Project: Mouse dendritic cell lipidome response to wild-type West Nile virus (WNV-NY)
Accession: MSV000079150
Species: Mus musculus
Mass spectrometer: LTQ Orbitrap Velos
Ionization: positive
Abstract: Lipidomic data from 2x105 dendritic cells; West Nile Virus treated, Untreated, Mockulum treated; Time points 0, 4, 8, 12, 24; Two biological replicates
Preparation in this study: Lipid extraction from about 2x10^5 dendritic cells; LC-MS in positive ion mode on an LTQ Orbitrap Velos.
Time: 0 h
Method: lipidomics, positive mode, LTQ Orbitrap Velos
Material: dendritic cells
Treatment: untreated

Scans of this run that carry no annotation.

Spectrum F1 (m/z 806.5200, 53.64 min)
ProductMz;Abund
125.001;0.008
152.008;0.060
184.075;0.315
195.038;0.012
219.177;0.045
241.159;0.040
370.178;0.216
588.347;0.170
806.516;1.000

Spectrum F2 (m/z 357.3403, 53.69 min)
ProductMz;Abund
97.103;0.280
107.086;0.201
135.117;0.285
147.118;0.439
176.899;0.213
187.242;0.261
266.700;0.215
285.013;0.256
287.010;1.000
288.010;0.247
348.781;0.203

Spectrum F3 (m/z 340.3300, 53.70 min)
ProductMz;Abund
95.099;0.038
97.107;0.074
109.103;0.034
111.100;0.041
123.091;0.039
125.083;0.019
137.077;0.039
151.167;0.022
153.077;0.026
167.196;0.017
247.200;0.048
248.210;0.029
249.244;0.056
250.256;0.034
265.251;0.094
266.269;0.039
267.250;0.356
268.238;0.202
283.282;0.019
284.303;0.082
285.257;1.000
286.239;0.389

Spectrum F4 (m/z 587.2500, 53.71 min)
ProductMz;Abund
211.245;0.133
213.272;0.017
305.352;0.011
339.978;0.017
341.120;0.027
342.035;0.076
515.431;0.106
531.478;0.044
539.668;0.025
552.537;0.018
568.508;0.050
570.032;1.000
570.671;0.034

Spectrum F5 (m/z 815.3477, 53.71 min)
ProductMz;Abund
116.969;0.563
125.001;0.034
132.045;0.012
134.980;0.021
155.817;0.015
184.075;0.592
185.079;0.057
191.090;0.014
195.038;1.000
219.176;0.129
220.273;0.013
226.082;0.014
378.206;0.038
388.100;0.016
510.776;0.014
758.208;0.015

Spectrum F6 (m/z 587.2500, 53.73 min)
ProductMz;Abund
211.176;0.122
212.233;0.028
299.302;0.010
322.354;0.012
340.134;0.023
341.063;0.013
342.013;0.129
407.656;0.016
478.520;0.013
515.471;0.123
550.576;0.017
552.443;0.013
568.346;0.037
570.114;1.000
571.204;0.014

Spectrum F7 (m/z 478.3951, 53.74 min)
ProductMz;Abund
214.111;0.018
422.468;0.013
433.303;1.000
434.218;0.013
443.437;0.012
459.839;0.012
460.563;0.108
461.404;0.060

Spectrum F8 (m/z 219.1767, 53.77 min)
ProductMz;Abund
109.119;0.051
135.145;0.346
141.030;1.000
174.004;0.075
177.196;0.285
191.168;0.371
201.122;0.104
203.221;0.360

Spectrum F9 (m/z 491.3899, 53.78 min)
ProductMz;Abund
235.195;0.030
253.300;0.036
281.309;0.040
295.229;0.039
309.301;0.042
365.424;0.055
401.388;0.036
402.990;0.100
403.936;0.035
407.487;0.050
419.433;0.197
435.258;0.054
436.199;0.038
437.518;0.056
445.456;0.044
446.423;0.046
449.302;0.040
455.413;0.088
463.490;0.094
472.878;0.089
473.486;1.000
474.498;0.066

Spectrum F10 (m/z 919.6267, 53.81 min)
ProductMz;Abund
451.231;0.368
493.352;0.315
495.808;0.737
589.504;0.324
622.526;0.458
648.491;0.445
675.814;0.324
702.032;0.358
712.628;0.353
713.624;0.402
751.668;0.600
760.744;0.358
779.731;0.332
780.617;0.567
787.974;0.329
859.706;0.387
863.625;0.778
864.595;0.492
874.728;0.620
883.889;0.484
901.736;0.572
902.741;1.000

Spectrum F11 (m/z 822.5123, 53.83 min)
ProductMz;Abund
386.161;0.329
387.201;0.023
549.606;0.019
551.526;0.013
586.393;0.012
588.423;0.010
604.366;1.000
605.359;0.145
766.466;0.030
804.609;0.013

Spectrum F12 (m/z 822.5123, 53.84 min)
ProductMz;Abund
386.178;0.346
387.160;0.025
523.658;0.011
551.602;0.018
586.375;0.018
604.395;1.000
605.397;0.122
766.535;0.029

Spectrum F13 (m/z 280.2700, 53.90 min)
ProductMz;Abund
95.087;0.064
97.102;0.032
109.102;0.073
114.093;0.047
123.118;0.052
128.108;0.048
135.118;0.039
137.134;0.035
142.124;0.041
147.119;0.034
149.134;0.039
151.150;0.038
156.140;0.035
161.134;0.034
163.150;0.038
165.166;0.051
175.150;0.033
179.181;0.041
184.171;0.039
245.229;0.345
263.240;0.560
280.267;1.000

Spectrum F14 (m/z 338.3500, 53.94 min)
ProductMz;Abund
95.087;0.144
97.102;0.092
109.102;0.084
111.118;0.081
123.118;0.097
139.113;0.038
267.272;0.235
285.282;0.751
288.848;0.029
295.874;0.038
303.307;0.054
338.345;1.000

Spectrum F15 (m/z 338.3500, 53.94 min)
ProductMz;Abund
81.116;0.037
83.089;0.036
95.042;0.058
97.092;0.088
111.085;0.078
123.143;0.036
125.145;0.026
137.114;0.061
139.153;0.027
151.184;0.047
153.141;0.026
163.183;0.025
165.163;0.020
179.175;0.031
195.152;0.019
265.278;0.099
267.232;0.709
268.139;0.034
285.279;1.000
286.212;0.016
303.277;0.093
321.253;0.163

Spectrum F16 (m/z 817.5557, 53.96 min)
ProductMz;Abund
122.987;0.043
163.113;0.516
172.811;0.050
179.111;0.048
184.075;0.152
195.038;0.060
219.177;1.000
245.079;0.041
285.333;0.040
331.838;0.040
346.176;0.043
353.431;0.046
364.189;0.066
401.436;0.050
406.005;0.040
470.232;0.051
476.678;0.040
510.178;0.051
523.584;0.046
576.272;0.118
661.802;0.038
811.230;0.040

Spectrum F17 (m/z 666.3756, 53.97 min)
ProductMz;Abund
159.082;0.010
213.166;0.014
215.145;0.039
223.054;0.039
243.177;0.012
271.209;0.069
279.117;0.107
335.181;0.107
433.159;0.068
453.127;0.075
509.191;0.424
565.254;0.139
621.317;1.000

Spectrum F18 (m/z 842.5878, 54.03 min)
ProductMz;Abund
274.018;0.259
313.377;0.279
406.215;0.334
407.498;0.201
430.892;0.226
565.439;0.185
603.239;0.242
624.424;0.924
625.515;0.289
657.699;0.233
730.557;0.249
738.706;0.192
766.697;0.183
782.715;0.260
784.613;0.218
786.646;0.668
787.575;1.000
805.743;0.234
807.796;0.689
821.180;0.322
824.812;0.846
825.700;0.856

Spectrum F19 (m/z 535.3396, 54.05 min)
ProductMz;Abund
95.087;0.010
367.150;0.114
423.213;1.000
445.408;0.011
463.419;0.015
479.276;0.299

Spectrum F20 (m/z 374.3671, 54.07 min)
ProductMz;Abund
101.061;0.013
107.050;0.062
133.066;0.045
146.893;0.015
198.024;0.018
200.778;0.018
263.050;0.380
290.764;0.018
319.113;1.000
331.965;0.028
339.274;0.022
356.180;0.017
356.333;0.027
357.283;0.050
358.407;0.017

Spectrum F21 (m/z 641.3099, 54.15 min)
ProductMz;Abund
249.237;0.057
267.284;0.496
268.166;0.017
340.005;0.256
434.507;0.032
583.410;0.021
584.430;0.037
585.372;0.015
622.668;0.087
624.205;1.000
625.404;0.015

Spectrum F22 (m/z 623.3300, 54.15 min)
ProductMz;Abund
147.119;0.034
148.122;0.016
189.166;0.012
190.169;0.008
239.049;0.006
245.001;0.026
246.003;0.007
279.118;0.006
295.113;0.012
296.117;0.011
321.034;0.010
352.178;0.006
377.096;0.024
378.099;0.023
379.100;0.010
433.159;0.129
434.162;0.222
435.165;0.095
510.195;0.005
566.257;0.006
567.258;0.006
623.324;1.000

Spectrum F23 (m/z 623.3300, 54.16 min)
ProductMz;Abund
272.175;0.051
279.045;0.042
280.084;0.044
295.121;0.044
336.186;0.065
337.159;0.052
352.207;0.057
361.083;0.164
377.097;0.082
378.109;0.070
416.319;0.059
417.164;1.000
433.180;0.460
434.160;0.717
435.172;0.167
454.159;0.061
509.213;0.049
510.214;0.215
511.212;0.184
565.374;0.045
566.297;0.312
567.271;0.562

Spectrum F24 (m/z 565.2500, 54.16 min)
ProductMz;Abund
159.082;0.184
193.043;0.084
213.166;0.086
215.145;0.511
223.054;1.000
241.064;0.115
243.176;0.070
271.208;0.553
279.117;0.754
281.298;0.174
282.282;0.894
297.129;0.127
299.309;0.316
309.330;0.201
310.314;0.977
327.341;0.215
335.181;0.172
377.096;0.305
397.064;0.159
453.127;0.549
509.191;0.849
565.253;0.601

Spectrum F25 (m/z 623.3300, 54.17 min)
ProductMz;Abund
271.192;0.037
272.166;0.049
273.217;0.043
295.083;0.045
336.152;0.046
337.216;0.048
352.212;0.038
361.100;0.163
377.102;0.081
378.206;0.086
416.295;0.048
417.188;1.000
433.175;0.421
434.167;0.683
435.155;0.171
454.126;0.057
509.218;0.040
510.218;0.179
511.192;0.191
565.298;0.043
566.311;0.271
567.283;0.572

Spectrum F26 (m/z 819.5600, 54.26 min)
ProductMz;Abund
184.110;0.017
219.133;0.021
384.237;0.023
527.405;0.031
577.560;0.039
578.346;0.044
602.514;0.040
633.626;0.042
634.422;0.091
688.616;0.064
689.471;0.384
690.447;1.000
745.678;0.098
746.464;0.341
747.855;0.028
761.608;0.017
763.393;0.073
774.436;0.023
784.707;0.022
788.804;0.021
801.616;0.073
802.609;0.089

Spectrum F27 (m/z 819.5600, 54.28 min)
ProductMz;Abund
219.223;0.042
384.301;0.047
527.303;0.036
535.495;0.024
577.481;0.024
578.430;0.098
632.563;0.027
633.453;0.055
634.387;0.075
678.765;0.027
688.420;0.052
689.532;0.493
690.470;1.000
691.425;0.067
745.437;0.144
746.469;0.268
747.113;0.026
761.648;0.036
763.478;0.059
800.941;0.043
801.690;0.137
802.603;0.119

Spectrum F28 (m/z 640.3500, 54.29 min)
ProductMz;Abund
283.336;0.031
359.260;0.043
367.310;0.029
387.172;0.033
433.231;0.034
434.229;0.093
451.420;0.025
465.691;0.025
479.570;0.028
507.472;0.037
535.576;0.051
536.428;0.020
554.366;0.020
568.551;0.055
577.530;0.085
583.259;0.128
584.334;0.349
605.518;0.024
621.586;0.094
622.678;0.306
623.420;1.000
624.355;0.023

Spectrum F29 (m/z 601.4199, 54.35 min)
ProductMz;Abund
93.989;0.097
102.088;0.087
114.882;0.084
116.129;0.087
179.870;0.085
181.193;0.086
193.051;0.128
248.132;0.145
249.133;0.126
269.192;0.105
310.314;0.179
318.244;0.589
319.247;0.278
321.244;1.000
337.226;0.146
340.997;0.115
361.882;0.087
389.278;0.090
425.783;0.087
541.457;0.076

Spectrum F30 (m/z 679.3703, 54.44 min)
ProductMz;Abund
184.018;0.278
282.233;0.233
311.217;0.150
322.163;0.187
359.291;0.166
373.283;0.442
423.362;0.152
477.512;0.150
547.063;0.217
578.638;0.184
591.458;0.166
616.787;0.372
619.797;0.369
621.482;0.422
623.406;0.210
625.946;0.233
636.944;0.231
643.589;0.156
647.952;0.375
651.629;0.351
661.692;1.000
662.564;0.421
